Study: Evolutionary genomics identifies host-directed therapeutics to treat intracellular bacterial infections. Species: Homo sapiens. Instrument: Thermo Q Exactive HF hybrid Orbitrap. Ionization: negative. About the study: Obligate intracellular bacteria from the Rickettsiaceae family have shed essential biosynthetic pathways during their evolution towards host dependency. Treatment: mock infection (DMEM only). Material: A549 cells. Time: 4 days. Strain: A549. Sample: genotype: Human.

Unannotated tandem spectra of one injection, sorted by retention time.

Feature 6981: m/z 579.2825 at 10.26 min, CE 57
mz <- c(78.9590, 402.9949, 158.9253, 323.0284, 111.0199, 254.9913, 96.9695, 272.9572)
intensity <- c(1000, 268, 249, 125, 90, 80, 77, 29)

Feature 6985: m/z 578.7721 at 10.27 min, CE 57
mz <- c(78.9591, 402.9951, 158.9254, 323.0287, 111.0200, 254.9913, 96.9697, 272.9570)
intensity <- c(1000, 259, 229, 121, 79, 78, 70, 29)

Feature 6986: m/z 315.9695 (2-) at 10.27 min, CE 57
mz <- c(111.0200, 78.9592, 230.8554, 520.9207, 406.8885, 248.8652, 104.9106, 214.8581, 104.2412, 75.8011, 64.2909, 368.6693, 54.1639, 82.7403, 363.1951, 87.2877, 120.9081, 67.8956, 50.0743, 110.4621, 64.8930)
intensity <- c(1000, 497, 248, 205, 169, 106, 90, 79, 79, 78, 77, 76, 76, 75, 74, 72, 71, 70, 65, 64, 61)

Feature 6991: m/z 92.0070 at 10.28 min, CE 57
mz <- c(54.7241, 90.2797, 56.6453)
intensity <- c(1000, 893, 853)

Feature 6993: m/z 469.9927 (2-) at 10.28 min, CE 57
mz <- c(78.9590, 96.9692, 338.9880, 600.9933, 217.8893, 230.9049, 353.2797, 314.3221, 68.7566, 184.0574, 182.1865, 338.4300, 70.0453)
intensity <- c(1000, 428, 420, 288, 240, 100, 96, 94, 94, 94, 89, 86, 85)

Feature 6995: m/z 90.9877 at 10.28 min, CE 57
mz <- c(60.9594, 58.2529, 88.3828, 81.2207, 70.1512)
intensity <- c(1000, 999, 891, 807, 767)

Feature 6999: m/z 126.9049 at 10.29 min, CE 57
mz <- c(126.9049, 113.0136, 104.9236, 56.9075)
intensity <- c(1000, 10, 9, 7)

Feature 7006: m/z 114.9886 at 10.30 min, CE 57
mz <- c(102.9887, 94.5223, 94.5291, 99.3462)
intensity <- c(1000, 59, 59, 52)

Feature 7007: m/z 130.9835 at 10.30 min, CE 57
mz <- c(102.9890, 83.8789, 60.0286, 69.0723)
intensity <- c(1000, 354, 347, 318)

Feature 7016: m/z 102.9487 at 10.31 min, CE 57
mz <- c(87.9249, 95.5006, 91.3182, 57.6035)
intensity <- c(1000, 579, 574, 532)

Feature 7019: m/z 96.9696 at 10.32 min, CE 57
mz <- c(78.9590, 96.9696)
intensity <- c(1000, 120)

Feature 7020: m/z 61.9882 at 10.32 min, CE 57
mz <- c(61.9883)
intensity <- c(1000)

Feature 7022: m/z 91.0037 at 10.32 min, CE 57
mz <- c(66.3062, 88.7553)
intensity <- c(1000, 931)

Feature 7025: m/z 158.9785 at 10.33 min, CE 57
mz <- c(130.9836, 102.9887, 158.9784, 86.9938)
intensity <- c(1000, 669, 41, 32)

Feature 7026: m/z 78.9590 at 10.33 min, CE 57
mz <- c(78.9591, 62.9641)
intensity <- c(1000, 5)

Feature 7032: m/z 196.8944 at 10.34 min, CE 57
mz <- c(78.9591, 152.9046, 196.8938, 129.8360, 85.1003, 80.0397, 82.0380)
intensity <- c(1000, 989, 79, 48, 38, 37, 37)

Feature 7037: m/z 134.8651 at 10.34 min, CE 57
mz <- c(134.8655, 55.4118, 79.3615, 102.9365, 76.3180, 84.3120, 83.2626)
intensity <- c(1000, 44, 43, 39, 39, 39, 36)

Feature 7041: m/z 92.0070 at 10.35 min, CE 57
mz <- c(74.5835, 74.0045)
intensity <- c(1000, 934)

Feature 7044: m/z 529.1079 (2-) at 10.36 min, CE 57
mz <- c(78.9590, 768.1238, 290.0890, 158.9258, 529.1043, 87.0087, 96.9697, 111.0198, 384.9875, 444.0888, 272.9567, 154.7581, 469.1024, 125.0480, 138.0560, 591.1082, 407.9721, 356.4680, 390.6668, 90.9155, 73.9354)
intensity <- c(1000, 324, 309, 168, 154, 115, 80, 79, 43, 43, 39, 39, 38, 37, 35, 35, 35, 34, 34, 32, 32)

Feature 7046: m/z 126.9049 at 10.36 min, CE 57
mz <- c(126.9049, 108.8541)
intensity <- c(1000, 9)

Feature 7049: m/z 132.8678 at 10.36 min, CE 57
mz <- c(132.8678, 115.0035, 71.0140, 67.0020, 78.9592)
intensity <- c(1000, 227, 144, 43, 41)

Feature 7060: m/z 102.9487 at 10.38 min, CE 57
mz <- c(87.9252, 68.1264, 52.6436, 61.7319, 54.4075, 77.8344)
intensity <- c(1000, 652, 645, 551, 521, 521)

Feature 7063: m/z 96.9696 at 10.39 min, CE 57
mz <- c(78.9590, 96.9696)
intensity <- c(1000, 116)

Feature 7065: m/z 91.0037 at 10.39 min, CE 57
mz <- c(67.9040, 50.6661)
intensity <- c(1000, 974)

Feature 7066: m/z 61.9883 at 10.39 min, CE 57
mz <- c(61.9883)
intensity <- c(1000)

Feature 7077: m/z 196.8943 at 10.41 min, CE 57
mz <- c(78.9591, 152.9044, 196.8943, 186.9789)
intensity <- c(1000, 814, 68, 30)

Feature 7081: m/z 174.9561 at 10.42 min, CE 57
mz <- c(146.9611, 118.9662, 174.9555, 50.1129, 58.3151)
intensity <- c(1000, 475, 91, 43, 36)

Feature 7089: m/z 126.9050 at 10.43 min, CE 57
mz <- c(126.9049, 66.9456, 111.1021)
intensity <- c(1000, 7, 7)

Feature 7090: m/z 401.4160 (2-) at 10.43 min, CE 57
mz <- c(134.0474, 78.9590, 382.7509, 107.0360, 306.4086, 166.3338, 478.7699, 182.6958, 725.0486, 122.8112, 79.1600, 196.1931, 315.4143, 65.2845, 306.8696, 617.2651, 134.5600, 56.9495, 56.0963)
intensity <- c(1000, 716, 157, 144, 141, 106, 106, 102, 101, 98, 96, 92, 90, 90, 86, 85, 82, 81, 80)

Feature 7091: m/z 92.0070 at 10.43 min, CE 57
mz <- c(58.1693, 85.4327)
intensity <- c(1000, 953)
